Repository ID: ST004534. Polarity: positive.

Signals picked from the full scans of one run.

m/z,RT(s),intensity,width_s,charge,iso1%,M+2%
368.389,16,1.4e5,9,-,-,-
371.358,17,9.8e5,9,-,-,-
359.371,17,7.6e5,9,-,-,-
393.209,17,4.7e5,9,-,-,-
388.712,17,3.3e5,9,-,-,-
390.709,17,2.9e5,9,-,-,-
354.271,17,2.4e5,9,-,-,-
379.173,17,2.1e5,9,1,16,-
386.715,17,1.8e5,9,-,-,-
361.220,17,7.0e5,9,-,-,-
389.291,17,4.4e5,9,-,-,-
372.243,17,2.1e5,9,-,-,-
366.975,17,2.1e5,9,1,12,21
371.240,17,1.7e5,9,-,-,-
369.199,17,1.6e5,9,-,-,-
385.292,18,1.8e6,9,1,23,2
367.336,18,1.0e6,9,-,-,-
366.109,18,4.6e5,9,1,21,-
366.373,18,3.2e5,9,1,25,-
383.183,18,2.4e5,9,1,19,-
392.314,18,1.7e5,9,-,-,-
355.183,18,1.6e5,9,-,-,-
399.308,18,1.3e5,9,-,-,-
370.355,19,6.6e6,9,-,-,-
381.298,19,1.1e6,9,-,-,-
393.297,19,7.7e5,9,-,-,-
383.214,19,4.9e5,9,1,20,-
368.425,19,4.5e5,9,-,-,-
376.318,19,3.4e5,9,-,-,-
363.311,19,2.9e5,9,-,-,-
372.738,19,2.7e5,9,-,-,-
357.261,19,1.5e5,9,-,-,-
380.337,19,1.4e5,9,-,-,-
363.199,20,4.0e5,9,1,16,-
379.318,20,2.3e5,9,-,-,-
350.244,20,1.6e5,9,-,-,-
369.085,20,1.4e5,9,-,-,-
372.347,20,1.4e5,9,1,23,-
365.105,20,3.2e6,9,-,-,-
391.230,20,5.6e5,9,-,-,-
379.282,20,2.2e5,9,-,-,-
351.250,20,1.8e5,9,-,-,-
375.235,20,1.6e5,9,-,-,-
389.410,20,1.3e5,9,-,-,-
433.381,22,1.8e5,10,-,-,-
413.337,22,1.2e5,10,-,-,-
402.270,23,1.2e5,10,-,-,-
403.293,24,1.6e5,10,-,-,-
421.221,25,1.5e5,10,-,-,-
431.327,25,1.2e5,10,1,20,-
433.905,27,1.8e5,10,1,22,24
419.852,27,4.3e5,10,1,16,6
449.358,27,1.6e5,10,-,-,-
425.378,28,3.8e5,10,1,35,-
427.394,28,3.3e5,10,1,36,-
429.298,28,3.1e5,10,1,29,-
429.372,28,1.8e5,10,1,35,-
407.367,28,1.4e5,10,-,-,-
411.347,28,1.4e5,10,-,-,-
423.345,28,1.3e5,10,-,-,-
441.298,29,1.4e6,10,1,28,-
415.212,29,9.4e5,10,1,27,-
413.323,29,9.2e5,10,-,-,-
449.376,29,7.4e5,10,-,-,-
401.342,29,6.9e5,10,1,28,-
411.399,29,6.2e5,10,1,33,5
419.277,29,5.5e5,10,1,25,-
439.319,29,3.9e5,10,-,-,-
415.143,29,3.9e5,10,-,-,-
425.215,29,3.2e5,10,1,23,-
428.425,29,2.6e5,10,-,-,-
433.005,29,2.1e5,10,-,-,-
431.234,29,2.1e5,10,-,-,-
446.671,29,1.8e5,10,2,55,-
423.324,29,1.8e5,10,-,-,-
424.363,29,1.7e5,10,-,-,-
443.205,29,1.6e5,10,1,20,-
439.356,29,1.5e5,10,-,-,-
411.247,29,1.4e5,10,-,-,-
420.346,29,1.4e5,10,-,-,-
404.686,29,1.3e5,10,-,-,-
417.161,29,1.3e5,10,-,-,-
407.336,29,1.3e5,10,-,-,-
432.238,29,1.2e5,10,-,-,-
413.266,30,2.5e6,10,1,27,-
409.383,30,8.0e5,10,1,31,-
429.240,30,5.2e5,10,-,-,-
425.360,30,4.4e5,10,1,26,23
401.267,30,4.3e5,10,-,-,-
419.315,30,3.2e5,10,1,26,-
430.244,30,3.1e5,10,-,-,-
411.094,30,2.5e5,10,1,31,32
447.360,30,2.3e5,10,-,-,-
430.697,30,1.9e5,10,-,-,-
432.694,30,1.8e5,10,-,-,-
423.361,30,1.5e5,10,-,-,-
447.344,30,6.4e5,10,-,-,-
406.203,30,3.0e5,10,-,-,-
422.324,30,2.1e5,10,-,-,-
439.378,30,1.2e5,10,-,-,-
438.197,31,2.4e5,10,-,-,-
478.866,33,1.3e6,9,1,17,-
481.365,33,5.1e5,9,-,-,-
497.360,33,3.0e5,9,-,-,-
476.870,33,2.9e5,9,1,17,-
480.514,33,2.2e5,9,-,-,-
467.204,33,1.5e5,9,-,-,-
487.520,34,7.1e6,9,-,-,-
463.303,34,7.5e5,9,-,-,-
487.298,34,5.4e5,9,-,-,-
495.266,34,5.3e5,9,-,-,-
469.385,34,4.4e5,9,1,27,-
485.112,34,3.9e5,9,-,-,-
473.323,34,3.7e5,9,-,-,-
469.330,34,3.5e5,9,-,-,-
496.444,34,2.4e5,9,1,11,8
463.376,34,1.7e5,9,-,-,-
495.898,34,1.5e5,9,-,-,-
488.655,34,1.5e5,9,-,-,-
495.345,34,1.4e5,9,-,-,-
461.495,34,1.4e5,9,-,-,-
487.231,34,1.3e5,9,1,33,-
459.356,35,5.9e5,9,-,-,-
465.217,35,3.1e5,9,1,25,-
474.348,35,3.0e5,9,-,-,-
457.329,35,2.7e5,9,-,-,-
465.392,35,1.5e5,9,1,28,27
498.239,35,1.3e5,9,1,26,-
464.641,35,1.2e5,9,-,-,-
459.488,36,2.5e6,9,-,-,-
473.433,36,4.0e5,9,-,-,-
465.371,37,8.5e5,9,-,-,-
453.168,37,7.7e5,9,-,-,-
479.278,37,3.0e5,9,-,-,-
481.261,37,2.6e5,9,1,24,-
496.269,37,1.8e5,9,-,-,-
487.359,37,1.6e5,9,-,-,-
473.345,37,1.2e6,9,-,-,-
453.209,37,3.1e5,9,1,25,-
480.485,37,2.3e5,9,-,-,-
493.498,38,5.1e5,9,-,-,-
495.569,38,2.9e5,9,-,-,-
450.379,38,2.9e5,9,-,-,-
471.236,38,2.2e5,9,1,23,-
464.306,38,2.1e5,9,-,-,-
486.113,38,1.7e5,9,-,-,-
459.179,38,1.5e5,9,-,-,-
459.418,38,1.5e5,9,1,47,-
489.526,39,4.3e5,9,-,-,-
466.374,39,3.0e5,9,-,-,-
467.408,39,2.5e5,9,-,-,-
497.236,39,2.4e5,9,-,-,-
463.354,39,2.4e5,9,-,-,-
495.942,39,2.0e5,9,-,-,-
455.313,39,1.6e5,9,-,-,-
467.538,39,1.4e5,9,-,-,-
480.867,39,1.4e5,9,-,-,-
487.449,40,3.4e5,9,-,-,-
485.359,40,2.8e5,9,-,-,-
467.947,40,2.5e5,9,-,-,-
495.977,40,2.1e5,9,1,28,-
474.436,40,1.4e5,9,-,-,-
458.275,40,1.3e5,9,-,-,-
489.320,40,5.3e5,9,1,30,-
485.381,40,1.8e5,9,-,-,-
475.450,40,1.6e5,9,-,-,-
488.523,41,2.4e6,9,-,-,-
465.467,41,2.9e5,9,-,-,-
499.449,41,1.5e5,9,-,-,-
496.420,41,1.4e5,9,-,-,-
537.879,43,7.9e6,9,1,20,-
549.487,43,4.5e6,9,-,-,-
509.456,43,2.1e6,9,-,-,-
533.884,43,1.7e6,9,-,-,-
547.471,43,1.6e6,9,-,-,-
509.278,43,1.1e6,9,-,-,-
549.463,43,7.2e5,9,-,-,-
545.528,43,6.2e5,9,-,-,-
546.400,43,4.3e5,9,-,-,-
504.322,43,3.9e5,9,-,-,-
509.549,43,3.8e5,9,-,-,-
531.889,43,3.1e5,9,-,-,-
536.886,43,2.9e5,9,-,-,-
525.250,43,2.6e5,9,-,-,-
513.465,43,2.4e5,9,-,-,-
515.413,43,2.4e5,9,-,-,-
533.921,43,2.4e5,9,-,-,-
531.546,43,2.0e5,9,1,51,-
524.307,43,1.9e5,9,-,-,-
533.417,43,1.7e5,9,-,-,-
521.493,43,1.6e5,9,-,-,-
529.460,43,1.5e5,9,-,-,-
546.246,43,1.3e5,9,-,-,-
546.456,43,1.3e5,9,-,-,-
531.511,44,1.0e6,9,-,-,-
519.513,44,6.8e5,9,-,-,-
519.439,44,6.2e5,9,-,-,-
524.371,44,5.6e5,9,-,-,-
506.626,44,4.1e5,9,-,-,-
547.900,44,2.6e5,9,-,-,-
